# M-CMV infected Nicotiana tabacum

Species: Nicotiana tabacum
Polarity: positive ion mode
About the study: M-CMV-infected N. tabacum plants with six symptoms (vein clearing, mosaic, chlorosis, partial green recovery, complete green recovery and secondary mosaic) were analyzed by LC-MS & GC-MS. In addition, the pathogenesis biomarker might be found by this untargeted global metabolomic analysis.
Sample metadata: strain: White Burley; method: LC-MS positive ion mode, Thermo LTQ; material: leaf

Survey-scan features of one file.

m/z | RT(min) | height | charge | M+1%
853.9 | 2.77 | 4.2e4 | - | -
231.2 | 2.77 | 2.7e4 | - | -
510.3 | 2.77 | 2.5e4 | 1 | 36
579.2 | 2.77 | 2.2e4 | - | -
502.9 | 2.77 | 2.2e4 | - | -
507.5 | 2.77 | 1.9e4 | - | -
233.2 | 2.77 | 1.9e4 | - | -
486.0 | 2.77 | 1.6e4 | - | -
575.7 | 2.77 | 1.6e4 | - | -
688.6 | 2.77 | 1.4e4 | - | -
595.3 | 2.77 | 1.3e4 | - | -
855.8 | 2.77 | 1.3e4 | - | -
340.3 | 2.77 | 1.2e4 | - | -
566.0 | 2.77 | 1.2e4 | - | -
636.3 | 2.77 | 1.1e4 | 1 | 59
505.2 | 2.77 | 1.0e4 | - | -
480.1 | 2.78 | 4.6e4 | 1 | 32
589.8 | 2.78 | 3.3e4 | - | -
653.1 | 2.78 | 3.1e4 | - | -
583.1 | 2.78 | 3.1e4 | 1 | 39
658.0 | 2.78 | 2.6e4 | - | -
651.0 | 2.78 | 2.5e4 | - | -
339.3 | 2.78 | 2.4e4 | - | -
489.3 | 2.78 | 2.3e4 | - | -
275.2 | 2.78 | 1.9e4 | - | -
154.2 | 2.78 | 1.8e4 | - | -
591.7 | 2.78 | 1.6e4 | - | -
499.2 | 2.78 | 1.6e4 | - | -
351.0 | 2.78 | 1.5e4 | - | -
436.3 | 2.78 | 1.3e4 | - | -
610.3 | 2.78 | 1.2e4 | - | -
638.1 | 2.78 | 1.1e4 | - | -
300.3 | 2.78 | 1.1e4 | - | -
587.9 | 2.78 | 1.1e4 | - | -
285.1 | 2.78 | 1.1e4 | - | -
561.4 | 2.78 | 1.1e4 | - | -
312.4 | 2.78 | 1.1e4 | - | -
291.1 | 2.78 | 2.8e4 | - | -
484.1 | 2.78 | 2.8e4 | 1 | 30
326.2 | 2.78 | 2.3e4 | - | -
